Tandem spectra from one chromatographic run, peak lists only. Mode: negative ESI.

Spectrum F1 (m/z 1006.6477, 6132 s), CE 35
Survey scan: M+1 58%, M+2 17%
s [>25%] | 988.625, 989.613
m [5-25%] | 678.575, 971.652, 679.560, 970.651, 339.246, 452.391
w [<5%] | 762.434, 780.439, 776.425, 845.647, 453.427, 651.490

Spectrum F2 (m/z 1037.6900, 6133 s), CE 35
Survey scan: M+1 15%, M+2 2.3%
s [>25%] | 1018.659, 1019.748
m [5-25%] | 1000.650, 694.580, 693.642, 1001.644
w [<5%] | 692.695, 467.435, 792.567, 695.546, 353.288, 354.385, 466.405, 861.665

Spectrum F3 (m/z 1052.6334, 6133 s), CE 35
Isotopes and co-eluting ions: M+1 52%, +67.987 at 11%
s [>25%] | 1034.625
m [5-25%] | 1033.968, 1016.743, 710.657
w [<5%] | 1016.080, 339.336, 692.544, 812.580, 794.571, 683.385, 470.373, 877.570, 710.031, 1004.671

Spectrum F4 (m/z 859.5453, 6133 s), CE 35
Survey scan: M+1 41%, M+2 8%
s [>25%] | 283.318, 343.263, 841.488, 533.448, 575.344
m [5-25%] | 593.430, 515.486, 325.399, 799.613
w [<5%] | 249.168, 297.264, 745.633, 281.090, 267.212

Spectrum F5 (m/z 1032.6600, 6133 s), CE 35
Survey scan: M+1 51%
s [>25%] | 1014.706
m [5-25%] | 690.429, 996.644
w [<5%] | 708.573, 339.261, 466.409, 1012.014, 452.388, 857.595, 323.213, 437.475, 321.385, 988.631, 902.012

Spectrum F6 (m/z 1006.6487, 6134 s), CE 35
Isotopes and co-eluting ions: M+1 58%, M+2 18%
s [>25%] | 989.629
m [5-25%] | 990.574, 971.543, 679.562
w [<5%] | 678.587, 339.309, 665.620, 972.614, 452.339, 453.458, 781.612, 763.419, 340.277, 680.645

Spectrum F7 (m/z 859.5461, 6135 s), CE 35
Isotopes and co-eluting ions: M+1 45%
s [>25%] | 283.275, 343.361, 841.593, 533.438, 593.387
m [5-25%] | 575.331, 515.369, 799.574, 325.336
w [<5%] | 249.103, 745.637, 289.322, 557.275, 341.851

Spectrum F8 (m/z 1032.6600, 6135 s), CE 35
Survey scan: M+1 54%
s [>25%] | 1014.608
m [5-25%] | 1012.061, 996.599, 665.323, 690.765, 663.139
w [<5%] | 857.677, 790.613, 579.520, 1012.934, 566.589, 719.953, 795.574, 776.537

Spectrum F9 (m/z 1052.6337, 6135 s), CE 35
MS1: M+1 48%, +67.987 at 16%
s [>25%] | 1034.637, 1034.007
m [5-25%] | 1016.698, 710.546
w [<5%] | 339.311, 692.610, 706.636, 812.510, 709.828, 1004.633, 986.672, 794.578, 470.413, 1015.820

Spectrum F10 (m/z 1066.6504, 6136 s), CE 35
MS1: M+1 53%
s [>25%] | 1048.534
m [5-25%] | 1030.623, 706.562
w [<5%] | 724.682, 339.298, 452.387, 1029.743, 484.330, 812.524, 341.151, 917.637, 723.865, 873.614, 683.535

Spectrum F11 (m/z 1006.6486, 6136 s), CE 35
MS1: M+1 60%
s [>25%] | 989.600
m [5-25%] | 971.604, 679.557, 990.648
w [<5%] | 665.599, 339.352, 452.296, 678.673, 664.418, 972.582, 453.477, 832.407, 762.459, 781.585

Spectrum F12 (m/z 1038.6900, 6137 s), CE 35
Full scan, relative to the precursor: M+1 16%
s [>25%] | 1020.618
m [5-25%] | 1019.871, 1002.738
w [<5%] | 710.537, 694.622, 695.587, 696.521, 1018.547, 1002.067, 693.634, 470.342, 339.338, 958.658, 780.435

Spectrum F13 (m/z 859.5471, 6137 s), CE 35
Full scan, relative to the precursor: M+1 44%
s [>25%] | 283.241, 343.300, 841.574, 533.458, 593.341, 575.348
m [5-25%] | 799.364, 515.402, 325.178, 798.510
w [<5%] | 812.337, 249.079, 609.665, 815.778

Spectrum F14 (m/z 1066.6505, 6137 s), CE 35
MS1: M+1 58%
s [>25%] | 1048.661, 1047.954
m [5-25%] | 706.554, 1030.622
w [<5%] | 339.266, 1029.514, 452.404, 794.573, 1004.665, 873.749, 701.515, 663.471, 812.536, 682.296

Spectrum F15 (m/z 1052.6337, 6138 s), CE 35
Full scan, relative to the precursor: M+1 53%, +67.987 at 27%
s [>25%] | 1035.617, 1034.610
m [5-25%] | 1017.681, 710.508, 1016.559, 711.438
w [<5%] | 357.321, 987.716, 339.332, 470.348, 812.640, 707.531, 692.666, 813.512

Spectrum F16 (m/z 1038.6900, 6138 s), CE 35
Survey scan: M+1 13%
s [>25%] | 1020.645, 1019.739
m [5-25%] | 1002.684, 1019.027, 694.766, 695.705, 1001.691, 696.600, 693.800
w [<5%] | 340.234, 693.093, 339.320, 863.793, 453.416

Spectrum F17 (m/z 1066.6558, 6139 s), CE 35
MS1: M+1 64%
s [>25%] | 1048.667
m [5-25%] | 706.482, 1030.567
w [<5%] | 873.721, 683.479, 724.298, 794.439, 1004.624, 899.645, 812.702, 464.413

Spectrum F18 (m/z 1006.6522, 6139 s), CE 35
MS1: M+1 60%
s [>25%] | 990.761, 989.708
m [5-25%] | 679.499
w [<5%] | 972.467, 665.648, 666.749, 680.435, 453.382, 846.812, 437.866, 339.283, 792.401, 678.763, 946.625

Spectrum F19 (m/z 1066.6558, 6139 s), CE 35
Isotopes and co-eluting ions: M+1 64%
s [>25%] | 1049.563
m [5-25%] | 1048.505, 1031.541, 707.749, 706.663
w [<5%] | 452.399, 874.643, 812.475, 341.293, 987.731, 918.791, 702.532, 339.372, 813.502

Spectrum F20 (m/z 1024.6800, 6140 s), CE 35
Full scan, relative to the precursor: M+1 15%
s [>25%] | 1006.636, 1005.807
m [5-25%] | 988.893, 681.553
w [<5%] | 986.684, 816.760, 988.093, 341.389, 1004.796, 944.823, 454.336, 695.891, 849.402, 679.725

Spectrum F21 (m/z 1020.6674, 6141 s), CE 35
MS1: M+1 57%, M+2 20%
s [>25%] | 1004.671, 1003.830
m [5-25%] | 986.714, 679.548, 680.616, 985.644
w [<5%] | 1003.016, 678.590, 339.268, 694.649, 452.317, 453.366, 693.620, 692.707

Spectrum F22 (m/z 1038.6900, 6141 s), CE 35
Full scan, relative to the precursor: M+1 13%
s [>25%] | 1020.779
m [5-25%] | 1019.906, 1002.623, 695.616, 694.495
w [<5%] | 1018.633, 696.646, 693.529, 454.379, 340.296, 453.260, 1001.574, 339.133, 341.231

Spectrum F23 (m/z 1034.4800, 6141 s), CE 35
s [>25%] | 1016.613
m [5-25%] | 692.590, 998.630, 339.361
w [<5%] | 452.390, 776.640, 794.629, 859.640, 665.447, 790.549, 683.559, 954.838, 972.899, 323.305

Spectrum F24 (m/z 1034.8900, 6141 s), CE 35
s [>25%] | 1016.585
m [5-25%] | 692.628, 998.611, 1017.662
w [<5%] | 339.247, 776.488, 452.421, 794.612, 665.524, 790.287, 859.579, 323.278, 450.470

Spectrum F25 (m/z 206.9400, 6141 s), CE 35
s [>25%] | 165.056, 97.138, 188.801

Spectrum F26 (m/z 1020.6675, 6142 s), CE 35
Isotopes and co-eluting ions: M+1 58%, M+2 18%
s [>25%] | 1004.636, 1003.643
m [5-25%] | 679.529, 986.710, 680.714, 985.592
w [<5%] | 678.524, 339.265, 340.366, 692.791, 693.663, 453.476, 777.473, 694.664

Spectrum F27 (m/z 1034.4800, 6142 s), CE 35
s [>25%] | 1016.602
m [5-25%] | 692.565, 998.606, 452.455, 339.326
w [<5%] | 776.429, 794.519, 859.593, 665.542, 683.597, 323.230

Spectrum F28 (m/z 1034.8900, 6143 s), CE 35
s [>25%] | 1016.624
m [5-25%] | 692.599, 998.647, 1017.780
w [<5%] | 452.436, 339.353, 776.537, 665.578, 794.548, 859.678, 990.613, 790.557

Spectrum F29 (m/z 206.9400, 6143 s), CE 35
s [>25%] | 164.475, 163.073

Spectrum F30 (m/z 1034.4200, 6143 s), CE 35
s [>25%] | 1016.661
m [5-25%] | 692.615, 998.727, 452.339
w [<5%] | 339.354, 776.498, 665.521, 794.546, 859.661, 683.520, 321.218, 903.631, 323.221, 990.782

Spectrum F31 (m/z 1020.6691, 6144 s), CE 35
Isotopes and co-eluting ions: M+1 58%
s [>25%] | 1004.732, 1003.668
m [5-25%] | 986.659, 679.711, 680.580
w [<5%] | 985.797, 678.583, 453.723, 778.345, 694.682, 340.341, 339.205, 891.812, 452.341

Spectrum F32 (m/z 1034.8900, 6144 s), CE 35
s [>25%] | 1016.601
m [5-25%] | 692.569, 998.673, 1017.738
w [<5%] | 452.476, 339.296, 794.627, 776.584, 859.633, 665.542, 323.123, 790.296

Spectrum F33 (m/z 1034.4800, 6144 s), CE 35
s [>25%] | 1016.597
m [5-25%] | 692.627, 998.597, 339.261, 452.326
w [<5%] | 794.594, 776.578, 859.642, 790.358, 683.586, 665.479, 323.326, 450.512, 990.614

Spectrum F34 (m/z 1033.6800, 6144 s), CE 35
s [>25%] | 1016.443

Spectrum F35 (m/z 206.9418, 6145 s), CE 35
s [>25%] | 189.010, 163.943, 80.718

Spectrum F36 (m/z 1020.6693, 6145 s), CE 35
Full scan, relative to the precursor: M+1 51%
s [>25%] | 1002.624
m [5-25%] | 678.550, 984.617
w [<5%] | 339.239, 452.405, 692.652, 776.514, 794.563, 665.533, 436.390, 845.750, 323.241, 976.601

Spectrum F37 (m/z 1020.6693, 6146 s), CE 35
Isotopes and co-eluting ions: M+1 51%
s [>25%] | 1003.725, 1002.810
m [5-25%] | 678.513, 985.790, 679.679
w [<5%] | 693.719, 777.665, 452.454, 339.349, 665.453, 666.328, 846.018, 453.399, 941.864

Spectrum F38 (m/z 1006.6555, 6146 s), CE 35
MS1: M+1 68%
s [>25%] | 988.725
m [5-25%] | 678.551, 970.780, 988.120, 664.585
w [<5%] | 452.439, 309.125, 651.431, 871.907, 339.216, 762.552, 784.598, 986.188, 323.298

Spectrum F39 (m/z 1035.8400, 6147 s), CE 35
s [>25%] | 1017.576
m [5-25%] | 999.630, 693.584, 692.561
w [<5%] | 452.328, 339.196, 453.503, 1018.511, 795.532, 777.537, 665.605, 860.617, 340.382, 776.660

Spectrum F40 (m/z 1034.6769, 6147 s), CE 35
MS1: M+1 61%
s [>25%] | 1016.596
m [5-25%] | 692.597, 998.596, 452.333
w [<5%] | 339.354, 776.590, 665.447, 794.550, 903.678, 790.406, 859.616, 323.313, 450.428, 321.233

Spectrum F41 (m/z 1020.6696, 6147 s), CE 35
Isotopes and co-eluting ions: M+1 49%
s [>25%] | 1002.624
m [5-25%] | 678.569, 984.599
w [<5%] | 339.266, 776.378, 452.443, 889.307, 794.471, 871.532, 665.539, 692.575, 974.761, 323.211, 958.659

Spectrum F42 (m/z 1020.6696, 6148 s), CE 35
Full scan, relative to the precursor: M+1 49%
s [>25%] | 1002.634, 1003.614
m [5-25%] | 985.622, 678.542, 679.553, 984.591, 452.361, 339.289, 794.590, 776.347
w [<5%] | 683.490, 660.690, 552.284, 665.483

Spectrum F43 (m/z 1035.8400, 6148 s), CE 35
s [>25%] | 1017.613
m [5-25%] | 999.761, 693.711, 692.550
w [<5%] | 452.242, 339.331, 666.490, 1018.549, 795.626, 860.625, 777.577, 665.545, 453.494, 340.409

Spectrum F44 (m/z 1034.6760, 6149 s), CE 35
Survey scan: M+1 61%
s [>25%] | 1017.627, 1016.593
m [5-25%] | 692.602, 999.699, 693.635, 998.598, 339.229
w [<5%] | 452.423, 790.538, 665.500, 776.602, 321.272, 777.419, 859.428

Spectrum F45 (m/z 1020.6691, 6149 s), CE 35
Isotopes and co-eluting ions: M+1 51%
s [>25%] | 1002.652
m [5-25%] | 678.536, 984.521
w [<5%] | 452.329, 776.471, 845.553, 339.315, 794.557, 1000.899, 683.598, 665.487, 889.641

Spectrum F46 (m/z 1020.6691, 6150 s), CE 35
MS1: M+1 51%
s [>25%] | 1003.614, 1002.639
m [5-25%] | 985.640, 678.623, 679.526, 777.572, 984.788
w [<5%] | 452.480, 339.351, 453.419, 846.645, 977.612, 665.494, 794.822

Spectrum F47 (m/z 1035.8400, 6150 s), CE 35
s [>25%] | 1017.606
m [5-25%] | 999.573, 693.586, 692.586
w [<5%] | 452.435, 339.345, 453.405, 777.611, 1018.693, 860.698, 340.261, 795.668, 666.534, 904.595

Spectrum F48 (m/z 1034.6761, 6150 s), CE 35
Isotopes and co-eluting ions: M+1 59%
s [>25%] | 1016.622
m [5-25%] | 692.537, 998.622
w [<5%] | 452.330, 339.260, 776.540, 665.530, 450.438, 794.617, 859.604, 790.503, 683.509, 323.304, 990.603

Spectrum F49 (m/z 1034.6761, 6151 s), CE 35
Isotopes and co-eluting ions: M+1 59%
s [>25%] | 1017.662, 1018.627
m [5-25%] | 693.599, 999.649, 1000.645, 694.708, 692.572
w [<5%] | 339.302, 453.400, 452.498, 777.570, 340.357, 795.655, 860.481

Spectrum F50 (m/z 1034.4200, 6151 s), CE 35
s [>25%] | 1016.683
m [5-25%] | 692.528, 998.634, 452.372
w [<5%] | 339.314, 776.604, 794.569, 323.183, 665.514, 790.596, 450.448, 954.640

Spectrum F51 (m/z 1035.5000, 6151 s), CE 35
s [>25%] | 1016.609, 1017.636
m [5-25%] | 692.599, 998.679, 999.668, 693.597, 452.445, 339.245
w [<5%] | 665.445, 776.504, 323.181, 794.567, 859.684, 903.523

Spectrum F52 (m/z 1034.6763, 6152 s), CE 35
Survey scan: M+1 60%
s [>25%] | 1017.638, 1016.685
m [5-25%] | 692.603, 998.623, 999.630, 693.680, 452.474, 339.245
w [<5%] | 776.333, 777.533, 795.676, 859.683, 794.497, 903.457

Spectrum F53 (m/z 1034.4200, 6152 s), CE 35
s [>25%] | 1016.613
m [5-25%] | 692.613, 998.728
w [<5%] | 452.331, 339.244, 794.621, 665.542, 776.601, 323.207, 903.716, 859.622, 321.206, 998.120, 683.490

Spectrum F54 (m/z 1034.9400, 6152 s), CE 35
s [>25%] | 1016.654
m [5-25%] | 692.623, 998.649, 1017.714, 339.290
w [<5%] | 452.414, 776.487, 794.654, 693.621, 859.706, 665.475, 790.444, 903.718, 683.607

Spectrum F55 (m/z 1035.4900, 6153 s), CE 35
s [>25%] | 1016.644, 1017.704
m [5-25%] | 692.630, 998.710, 693.628, 999.789, 452.346, 339.353
w [<5%] | 776.544, 794.591, 790.465, 859.621, 665.537, 323.265

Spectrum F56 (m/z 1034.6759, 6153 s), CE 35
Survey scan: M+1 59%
s [>25%] | 1017.642, 1018.628
m [5-25%] | 693.607, 999.663, 1000.655, 692.616, 694.594
w [<5%] | 795.548, 339.249, 453.381, 452.540, 860.670, 666.561, 791.536

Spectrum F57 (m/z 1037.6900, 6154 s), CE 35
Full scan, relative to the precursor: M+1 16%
s [>25%] | 1018.662, 1019.641
m [5-25%] | 694.650, 693.655, 1000.712, 1001.655
w [<5%] | 695.589, 692.599, 452.549, 339.311, 453.463, 340.399, 999.976, 861.658

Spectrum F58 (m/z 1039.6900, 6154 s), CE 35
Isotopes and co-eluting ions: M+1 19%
s [>25%] | 1020.595, 1021.641
m [5-25%] | 695.591, 696.656, 1003.757, 694.746, 1002.798
w [<5%] | 1018.646, 1002.131, 694.049, 862.651, 697.601, 794.704, 452.295

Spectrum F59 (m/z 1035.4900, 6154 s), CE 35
s [>25%] | 1016.660, 1017.688
m [5-25%] | 692.543, 998.700, 693.586, 339.325, 452.382, 999.676
w [<5%] | 794.552, 776.484, 665.463, 859.687, 323.356, 453.479

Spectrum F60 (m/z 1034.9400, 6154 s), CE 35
s [>25%] | 1016.629
m [5-25%] | 692.561, 998.584, 1017.734
w [<5%] | 452.448, 339.361, 776.486, 794.647, 859.783, 665.471, 693.686, 323.238, 683.504, 790.530

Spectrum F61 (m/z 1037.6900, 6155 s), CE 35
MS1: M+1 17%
s [>25%] | 1018.613, 1019.646
m [5-25%] | 1000.606, 694.609, 693.590
w [<5%] | 1001.646, 692.577, 339.237, 695.577, 453.409, 796.559, 778.499, 452.469, 861.657

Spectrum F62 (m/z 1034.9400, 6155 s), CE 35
s [>25%] | 1016.635
m [5-25%] | 692.558, 998.688, 1017.710, 452.402
w [<5%] | 339.315, 859.673, 776.510, 794.583, 665.577, 790.461, 683.567, 323.346, 693.604

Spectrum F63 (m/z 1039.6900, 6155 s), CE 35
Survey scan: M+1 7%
s [>25%] | 1020.673, 1021.738
m [5-25%] | 1019.907, 1002.635, 694.670, 1003.637, 696.648, 695.611
w [<5%] | 697.578, 453.356, 693.715, 1018.442, 454.446, 780.545

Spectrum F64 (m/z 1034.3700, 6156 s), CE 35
s [>25%] | 1016.581
m [5-25%] | 692.674, 998.619, 452.326
w [<5%] | 339.361, 794.570, 776.664, 665.480, 859.639, 323.247, 790.483, 450.514

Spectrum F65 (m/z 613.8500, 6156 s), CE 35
s [>25%] | 497.330, 255.425, 419.760, 420.523

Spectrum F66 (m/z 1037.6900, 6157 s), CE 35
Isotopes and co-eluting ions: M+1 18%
s [>25%] | 1018.619, 1019.664
m [5-25%] | 694.636, 1000.665, 1001.770, 693.661
w [<5%] | 695.644, 692.868, 453.391, 452.322, 340.286, 339.280, 778.680, 454.488

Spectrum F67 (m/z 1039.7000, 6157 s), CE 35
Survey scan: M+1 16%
s [>25%] | 1021.665
m [5-25%] | 1020.913, 1003.669, 1020.130, 696.554, 695.583
w [<5%] | 694.572, 697.544, 906.524, 339.358, 453.348, 341.313, 1002.599, 454.363

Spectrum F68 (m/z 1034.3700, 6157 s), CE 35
s [>25%] | 1016.609
m [5-25%] | 692.558, 998.649, 339.261, 452.381
w [<5%] | 776.441, 794.557, 665.395, 859.683, 450.418, 323.333

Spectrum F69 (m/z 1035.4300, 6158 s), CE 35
s [>25%] | 1016.621, 1017.708
m [5-25%] | 692.585, 998.646, 693.561, 999.601, 339.334
w [<5%] | 452.395, 794.614, 776.452, 665.586, 323.241, 790.485, 453.368

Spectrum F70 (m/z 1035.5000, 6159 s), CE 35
s [>25%] | 1016.627, 1017.623
m [5-25%] | 692.578, 998.640, 452.315, 999.737, 693.636
w [<5%] | 339.302, 776.576, 859.749, 794.520, 665.525, 790.426, 323.102

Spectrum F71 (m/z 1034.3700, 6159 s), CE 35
s [>25%] | 1016.605
m [5-25%] | 692.574, 998.648, 452.395
w [<5%] | 339.285, 776.564, 794.598, 665.542, 323.352, 321.322, 859.633, 954.696, 450.369, 903.728

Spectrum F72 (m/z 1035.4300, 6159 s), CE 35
s [>25%] | 1016.645, 1017.677
m [5-25%] | 692.575, 998.652, 999.669, 693.664, 452.306
w [<5%] | 339.266, 794.585, 859.651, 665.454, 776.582, 453.409, 790.540

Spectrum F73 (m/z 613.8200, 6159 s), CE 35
s [>25%] | 419.569, 596.420, 482.821

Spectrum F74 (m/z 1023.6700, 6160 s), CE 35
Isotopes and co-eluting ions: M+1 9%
s [>25%] | 1005.601, 1004.657
m [5-25%] | 987.396, 680.660, 681.605, 678.517
w [<5%] | 847.663, 778.519, 406.145, 779.624, 679.649, 666.570, 986.125, 1003.638

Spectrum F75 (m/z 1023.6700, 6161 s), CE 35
s [>25%] | 1005.698, 1004.737
m [5-25%] | 680.575, 679.773, 681.784, 987.743, 778.338
w [<5%] | 796.449, 986.503, 452.453, 925.499, 678.418, 667.561, 848.605

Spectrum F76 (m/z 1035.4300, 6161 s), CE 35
s [>25%] | 1016.631, 1017.739
m [5-25%] | 692.613, 998.625, 693.562, 452.397, 999.703
w [<5%] | 339.310, 794.499, 859.614, 776.615, 665.446, 790.410, 683.542

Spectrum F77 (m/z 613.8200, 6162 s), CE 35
s [>25%] | 531.535, 324.473, 320.085, 306.331
m [5-25%] | 418.532, 401.609

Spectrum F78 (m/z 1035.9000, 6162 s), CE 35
s [>25%] | 1017.630
m [5-25%] | 999.661, 693.599, 692.591
w [<5%] | 1018.596, 339.289, 453.367, 777.628, 860.711, 795.616, 452.509, 665.491, 340.331, 791.476

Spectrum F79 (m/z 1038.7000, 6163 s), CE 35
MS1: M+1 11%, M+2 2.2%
s [>25%] | 1020.660, 1019.812
m [5-25%] | 1002.602, 695.571, 1018.787, 694.637, 696.605
w [<5%] | 1001.687, 693.597, 453.497, 454.425, 452.510, 797.539, 1017.825

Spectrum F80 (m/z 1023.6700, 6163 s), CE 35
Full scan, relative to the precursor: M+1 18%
s [>25%] | 1005.594, 1004.558
m [5-25%] | 987.645, 680.513, 681.552, 986.819
w [<5%] | 678.584, 679.499, 339.341, 667.446, 796.733, 777.807, 454.702, 778.507

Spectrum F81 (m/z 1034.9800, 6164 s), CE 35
s [>25%] | 1016.657
m [5-25%] | 692.590, 998.646, 1017.639, 452.368
w [<5%] | 339.328, 776.446, 859.667, 665.524, 794.496, 693.593, 999.644, 903.702, 323.290

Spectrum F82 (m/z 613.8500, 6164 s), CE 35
s [>25%] | 192.917, 570.647, 529.280, 351.286, 498.598

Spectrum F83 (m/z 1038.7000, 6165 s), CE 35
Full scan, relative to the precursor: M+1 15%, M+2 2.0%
s [>25%] | 1020.812, 1020.144
m [5-25%] | 1002.618, 694.609, 696.585, 695.510
w [<5%] | 797.074, 1018.787, 693.483, 452.330, 339.296, 340.212, 1000.633, 454.376

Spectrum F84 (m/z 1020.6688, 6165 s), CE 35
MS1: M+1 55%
s [>25%] | 1003.676, 1004.685
m [5-25%] | 679.613, 985.553, 986.627, 680.635, 678.583
w [<5%] | 777.483, 340.285, 795.475, 339.218, 846.697, 453.404, 890.433

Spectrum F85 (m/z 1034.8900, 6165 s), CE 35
s [>25%] | 1016.569
m [5-25%] | 692.585, 998.718, 1017.601
w [<5%] | 339.246, 452.430, 665.448, 794.619, 776.583, 859.691, 323.249, 790.331, 321.255, 450.464

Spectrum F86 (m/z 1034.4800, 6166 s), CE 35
s [>25%] | 1016.584
m [5-25%] | 692.564, 998.733, 452.396
w [<5%] | 339.291, 794.621, 859.642, 665.420, 776.484, 903.524, 683.585, 790.348, 450.345

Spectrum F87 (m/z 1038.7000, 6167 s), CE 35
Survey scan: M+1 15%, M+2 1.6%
s [>25%] | 1020.686
m [5-25%] | 1020.058, 1002.745, 695.682
w [<5%] | 1018.497, 694.588, 696.673, 667.280, 339.334, 1000.586, 907.419, 693.741, 976.388, 340.314

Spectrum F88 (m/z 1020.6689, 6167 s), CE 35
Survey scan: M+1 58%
s [>25%] | 1003.664, 1004.625
m [5-25%] | 679.532, 678.664, 985.494, 680.646, 986.705
w [<5%] | 453.373, 777.390, 339.168, 340.235, 452.417, 846.626, 776.515

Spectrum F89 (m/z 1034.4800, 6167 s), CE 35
s [>25%] | 1016.578
m [5-25%] | 692.532, 998.612, 452.358
w [<5%] | 339.225, 776.554, 665.517, 790.320, 794.737, 859.596, 450.393, 323.272, 903.586

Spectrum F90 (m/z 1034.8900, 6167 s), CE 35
s [>25%] | 1016.589
m [5-25%] | 692.541, 998.657, 1017.698, 339.303
w [<5%] | 452.381, 776.537, 794.636, 683.398, 859.712, 665.564, 321.292

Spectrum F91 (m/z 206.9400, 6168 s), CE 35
s [>25%] | 178.691, 164.014

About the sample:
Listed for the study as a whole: food metagenome, blank sample
Instrument: LTQ-FT (Thermo Fisher Scientific)
This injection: organism: food metagenome; food: Natto
Title: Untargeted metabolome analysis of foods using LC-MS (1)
